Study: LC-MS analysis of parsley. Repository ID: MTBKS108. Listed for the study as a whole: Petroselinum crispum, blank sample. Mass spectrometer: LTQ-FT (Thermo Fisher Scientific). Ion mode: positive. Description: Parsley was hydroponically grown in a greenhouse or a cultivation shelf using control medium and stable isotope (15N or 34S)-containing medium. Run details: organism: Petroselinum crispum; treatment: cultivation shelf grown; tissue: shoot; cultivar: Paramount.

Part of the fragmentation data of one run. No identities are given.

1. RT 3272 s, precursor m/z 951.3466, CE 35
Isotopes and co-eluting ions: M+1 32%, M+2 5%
strong (>30%): 933.323 519.179
medium (5-30%): 934.420 271.180 520.141 415.249 397.233 817.041 272.254 433.177

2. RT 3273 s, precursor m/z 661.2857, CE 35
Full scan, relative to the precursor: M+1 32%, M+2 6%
strong (>30%): 644.404 539.281 538.210 630.361 643.384
medium (5-30%): 612.161 645.497 522.373 616.319 507.247

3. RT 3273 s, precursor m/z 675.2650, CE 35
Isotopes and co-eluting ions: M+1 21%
strong (>30%): 643.405
medium (5-30%): 656.866 642.790 657.524
weak (<5%): 490.285 522.401

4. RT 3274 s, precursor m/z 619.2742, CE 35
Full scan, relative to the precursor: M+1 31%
strong (>30%): 601.365 273.262 317.183 315.206 583.497
medium (5-30%): 299.244 600.656 228.167 258.265 308.216

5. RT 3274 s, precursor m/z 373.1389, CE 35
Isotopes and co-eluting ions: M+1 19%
strong (>30%): 341.169 355.159
medium (5-30%): 220.095 166.107 345.253 327.210
weak (<5%): 363.831 313.186 337.367 309.346

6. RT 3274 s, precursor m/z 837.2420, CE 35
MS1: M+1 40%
strong (>30%): 550.176 301.155 549.303 302.112
medium (5-30%): 551.217 590.331 286.101 303.235 463.139 464.053

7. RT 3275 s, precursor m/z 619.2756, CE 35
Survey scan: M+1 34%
strong (>30%): 601.345 273.244 317.115 583.321 315.158
medium (5-30%): 299.238 228.112 258.226 308.175 600.412

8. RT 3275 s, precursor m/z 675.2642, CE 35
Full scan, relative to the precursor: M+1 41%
strong (>30%): 643.361
medium (5-30%): 657.474

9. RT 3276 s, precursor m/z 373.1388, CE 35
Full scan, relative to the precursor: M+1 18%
strong (>30%): 341.120 355.165
medium (5-30%): 220.111 345.125 354.427 166.076
weak (<5%): 327.265 313.294 295.034 337.351

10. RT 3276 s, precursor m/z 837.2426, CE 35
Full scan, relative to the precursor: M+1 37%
strong (>30%): 301.127 550.208 302.147 549.192
medium (5-30%): 551.217 286.103 303.251 464.187 590.246 258.054

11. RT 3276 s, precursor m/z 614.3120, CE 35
strong (>30%): 596.230 595.232 569.480
medium (5-30%): 441.454 581.462 570.391 513.366 552.423 597.548 420.364

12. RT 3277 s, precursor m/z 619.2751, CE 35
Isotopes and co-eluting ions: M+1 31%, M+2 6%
strong (>30%): 601.319 273.122 317.067 315.206 583.416
medium (5-30%): 299.172 228.177 600.534 308.108 303.261

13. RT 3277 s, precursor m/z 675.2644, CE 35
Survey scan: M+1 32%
strong (>30%): 643.358
medium (5-30%): 657.315
weak (<5%): 522.140

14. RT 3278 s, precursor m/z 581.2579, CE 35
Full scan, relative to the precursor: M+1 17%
strong (>30%): 562.819 537.171 404.750 563.487 545.321
medium (5-30%): 535.006 434.434 518.793 405.412 564.593

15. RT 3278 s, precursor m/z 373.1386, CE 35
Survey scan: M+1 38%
strong (>30%): 341.157 355.236
medium (5-30%): 220.018 166.130 345.264
weak (<5%): 327.253 337.262

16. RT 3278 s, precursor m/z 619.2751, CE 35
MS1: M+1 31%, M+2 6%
strong (>30%): 601.304 273.141 317.037 315.175 602.386 583.399
medium (5-30%): 299.185 228.111 258.173 242.089

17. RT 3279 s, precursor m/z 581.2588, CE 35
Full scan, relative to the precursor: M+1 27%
strong (>30%): 563.393 562.515 434.256 404.699 537.333
medium (5-30%): 243.014 545.347 355.193 451.303 424.097

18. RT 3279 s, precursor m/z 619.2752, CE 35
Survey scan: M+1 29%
strong (>30%): 601.273 273.150 317.167 602.350 315.147 299.149 583.341
medium (5-30%): 228.172 258.114 242.151

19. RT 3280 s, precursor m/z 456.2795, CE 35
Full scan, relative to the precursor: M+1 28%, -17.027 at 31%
strong (>30%): 438.538 294.952 306.806
medium (5-30%): 258.745 437.420 439.415 276.826 440.343 163.053 411.211

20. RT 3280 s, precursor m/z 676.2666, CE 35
strong (>30%): 644.444 643.311
medium (5-30%): 658.370 657.473
weak (<5%): 666.497 653.627 632.573 492.209 639.446 491.462

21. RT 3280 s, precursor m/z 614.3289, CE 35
strong (>30%): 596.321 595.396 569.532
medium (5-30%): 467.092 581.820 525.377 589.934 570.288 441.190 577.330

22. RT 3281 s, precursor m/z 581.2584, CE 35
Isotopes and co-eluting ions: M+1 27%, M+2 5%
strong (>30%): 537.272 405.098 563.300 562.576 434.291
medium (5-30%): 243.070 545.139 536.400 437.122 351.311

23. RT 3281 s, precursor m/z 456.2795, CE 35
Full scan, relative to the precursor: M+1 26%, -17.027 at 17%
strong (>30%): 438.762 295.072 306.860 437.459 276.726
medium (5-30%): 259.033 438.124 241.070 412.361 162.980

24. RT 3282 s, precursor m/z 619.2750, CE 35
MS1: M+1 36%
strong (>30%): 601.304 273.234 317.142 602.329 315.178 583.362
medium (5-30%): 299.175 228.180 258.157 242.141

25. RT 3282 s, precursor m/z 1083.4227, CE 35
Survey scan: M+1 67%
strong (>30%): 921.539 884.683 519.122 1065.009 1018.405 535.284 668.228 966.577 1024.679 1039.804

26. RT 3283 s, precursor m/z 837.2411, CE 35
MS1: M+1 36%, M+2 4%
strong (>30%): 549.170 301.077
medium (5-30%): 286.142 463.116 589.309
weak (<5%): 505.230 751.244 258.044 819.384 531.237

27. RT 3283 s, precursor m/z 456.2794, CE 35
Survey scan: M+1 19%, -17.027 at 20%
strong (>30%): 438.454 294.963 306.950 258.837
medium (5-30%): 439.293 294.323 277.058 437.331 258.016 412.288

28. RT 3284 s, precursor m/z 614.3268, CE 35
strong (>30%): 596.393 595.466 569.517
medium (5-30%): 528.472 570.442 434.344 557.367 441.318 331.178 555.271

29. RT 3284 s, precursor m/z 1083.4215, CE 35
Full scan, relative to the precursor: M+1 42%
strong (>30%): 1038.618 921.394 1064.615 1047.594 978.464 834.374 1052.872 1065.530
medium (5-30%): 852.417 954.606

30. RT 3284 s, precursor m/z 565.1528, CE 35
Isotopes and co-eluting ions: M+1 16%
strong (>30%): 271.055 433.184
medium (5-30%): 316.116 315.167 478.117 317.204
weak (<5%): 520.273 403.230 479.295 547.346

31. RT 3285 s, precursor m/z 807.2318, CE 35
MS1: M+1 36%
strong (>30%): 519.214 271.083
medium (5-30%): 559.255 289.168 433.050 253.148
weak (<5%): 475.187 788.457 721.354 789.276

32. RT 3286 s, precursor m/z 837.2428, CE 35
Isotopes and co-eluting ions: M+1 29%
strong (>30%): 301.159 549.147
medium (5-30%): 286.096 463.288 589.418 819.399 258.162 505.134
weak (<5%): 751.350 530.949

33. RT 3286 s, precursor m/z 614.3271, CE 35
strong (>30%): 596.378 595.493 569.714
medium (5-30%): 526.992 523.580 544.437 441.281 442.258 597.403 583.173

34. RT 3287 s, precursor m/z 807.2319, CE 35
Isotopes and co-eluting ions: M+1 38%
strong (>30%): 519.146 271.082
medium (5-30%): 289.106 559.344 433.242 253.149 789.092
weak (<5%): 721.308 558.655 501.348

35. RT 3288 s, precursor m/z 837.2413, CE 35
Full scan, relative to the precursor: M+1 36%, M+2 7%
strong (>30%): 301.091 549.229
medium (5-30%): 286.153 589.340 463.258 819.414
weak (<5%): 258.101 505.245 342.995 818.475

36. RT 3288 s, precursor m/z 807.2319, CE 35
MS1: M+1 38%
strong (>30%): 519.169 271.058
medium (5-30%): 520.151 289.158 559.238 272.143 253.174 433.191 789.316
weak (<5%): 560.221

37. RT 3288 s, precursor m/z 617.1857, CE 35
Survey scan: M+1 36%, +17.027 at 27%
strong (>30%): 469.331 599.423
medium (5-30%): 470.289 598.426 581.063 573.499 366.204 451.241
weak (<5%): 571.418 572.539

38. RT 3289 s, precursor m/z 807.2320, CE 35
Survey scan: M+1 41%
strong (>30%): 271.112 519.163
medium (5-30%): 289.214 559.221 433.212 253.068
weak (<5%): 789.381 475.152 501.175 788.442

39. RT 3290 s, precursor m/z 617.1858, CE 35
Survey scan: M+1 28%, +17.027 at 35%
strong (>30%): 469.294 599.361 598.533
medium (5-30%): 470.356 451.338 573.421 366.303 555.239 571.332 452.443

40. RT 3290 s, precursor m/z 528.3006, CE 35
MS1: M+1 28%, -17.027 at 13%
strong (>30%): 216.817 510.245 347.421
medium (5-30%): 511.099 492.487 484.652 348.251 518.586 498.097 357.102

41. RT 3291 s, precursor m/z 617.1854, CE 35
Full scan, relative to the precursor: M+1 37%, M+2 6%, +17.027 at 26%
strong (>30%): 469.282 599.315
medium (5-30%): 470.359 598.340 451.339 573.405 581.344 308.124 366.293 315.148

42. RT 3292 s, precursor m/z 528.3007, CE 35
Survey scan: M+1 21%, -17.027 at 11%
strong (>30%): 216.885 378.736 510.368
medium (5-30%): 377.837 199.102 348.357 492.208 483.437 509.473 347.391

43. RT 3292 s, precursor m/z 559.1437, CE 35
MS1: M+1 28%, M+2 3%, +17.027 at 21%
strong (>30%): 540.616 541.377 311.132 486.996 515.258 523.215 522.000 434.389 467.000 550.180

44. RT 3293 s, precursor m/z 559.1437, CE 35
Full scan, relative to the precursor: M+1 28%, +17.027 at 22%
strong (>30%): 540.328 541.223 515.389 311.138 293.035 434.158 486.444 505.347 328.984 495.219

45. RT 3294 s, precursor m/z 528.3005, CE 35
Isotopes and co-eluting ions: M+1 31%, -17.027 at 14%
strong (>30%): 216.873 510.345
medium (5-30%): 216.247 347.365 509.450 511.166 199.053 377.437 484.039 496.475

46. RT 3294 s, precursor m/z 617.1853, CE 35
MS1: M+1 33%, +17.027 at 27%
strong (>30%): 599.294 470.353 600.397
medium (5-30%): 471.384 573.324 303.256 469.331 308.178 315.257 589.288

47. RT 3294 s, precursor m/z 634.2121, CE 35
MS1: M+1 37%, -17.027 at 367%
strong (>30%): 615.314 452.992 616.484
medium (5-30%): 452.327 601.368 271.196 589.460 597.356 291.226 571.312

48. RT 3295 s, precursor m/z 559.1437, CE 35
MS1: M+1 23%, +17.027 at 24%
strong (>30%): 540.363 541.326 515.325 311.219 523.394
medium (5-30%): 530.373 522.253 514.161 549.325 470.699

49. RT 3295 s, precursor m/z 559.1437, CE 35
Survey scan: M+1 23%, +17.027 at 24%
strong (>30%): 541.242 515.517 542.410
medium (5-30%): 523.231 310.869 271.215 530.160 434.255 514.428 531.310

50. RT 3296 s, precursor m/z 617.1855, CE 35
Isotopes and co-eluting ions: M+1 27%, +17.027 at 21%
strong (>30%): 599.291 470.294 600.295
medium (5-30%): 469.459 315.206 471.384 303.165 573.380 452.388 589.398

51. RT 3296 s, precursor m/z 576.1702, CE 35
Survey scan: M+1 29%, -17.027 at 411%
strong (>30%): 395.273 558.361
medium (5-30%): 559.053 557.403 531.574
weak (<5%): 566.814 255.168 532.495 454.528 413.833

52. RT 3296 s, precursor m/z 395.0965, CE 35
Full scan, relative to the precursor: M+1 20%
strong (>30%): 147.021
medium (5-30%): 377.233 291.129
weak (<5%): 164.922 119.020 126.975 230.968

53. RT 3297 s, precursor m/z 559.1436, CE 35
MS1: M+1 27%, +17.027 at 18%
strong (>30%): 541.906 541.159 434.196 271.048
medium (5-30%): 513.813 485.445 395.113 532.460 440.298 522.873

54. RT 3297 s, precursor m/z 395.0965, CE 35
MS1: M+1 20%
strong (>30%): 146.947
medium (5-30%): 377.080 291.155
weak (<5%): 165.049 119.022 231.050 127.024

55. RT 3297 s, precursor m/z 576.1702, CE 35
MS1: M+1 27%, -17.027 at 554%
strong (>30%): 395.121 558.775
medium (5-30%): 557.927 556.808 531.421
weak (<5%): 476.420 485.212 443.160 515.670 509.705

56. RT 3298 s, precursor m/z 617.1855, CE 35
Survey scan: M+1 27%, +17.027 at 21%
strong (>30%): 599.328 470.263 315.175 600.376
medium (5-30%): 573.429 471.263 469.351 303.158 454.306 455.313

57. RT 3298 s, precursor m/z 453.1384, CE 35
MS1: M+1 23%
strong (>30%): 146.972 291.179
medium (5-30%): 309.053 435.204 165.015 351.070 271.096 417.128 289.012
weak (<5%): 434.251

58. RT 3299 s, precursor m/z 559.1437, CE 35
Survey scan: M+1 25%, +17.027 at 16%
strong (>30%): 541.229 542.274 523.380 530.450 434.428 311.178 515.457 395.201
medium (5-30%): 428.148 435.349

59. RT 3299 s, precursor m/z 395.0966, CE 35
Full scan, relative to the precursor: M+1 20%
strong (>30%): 146.944
medium (5-30%): 377.141 291.147 165.040
weak (<5%): 119.033 126.910 231.022

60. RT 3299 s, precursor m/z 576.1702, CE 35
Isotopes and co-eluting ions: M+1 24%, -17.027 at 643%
strong (>30%): 395.145 558.508
medium (5-30%): 557.344
weak (<5%): 544.138 539.175 351.367 327.312 413.301 540.508 432.323
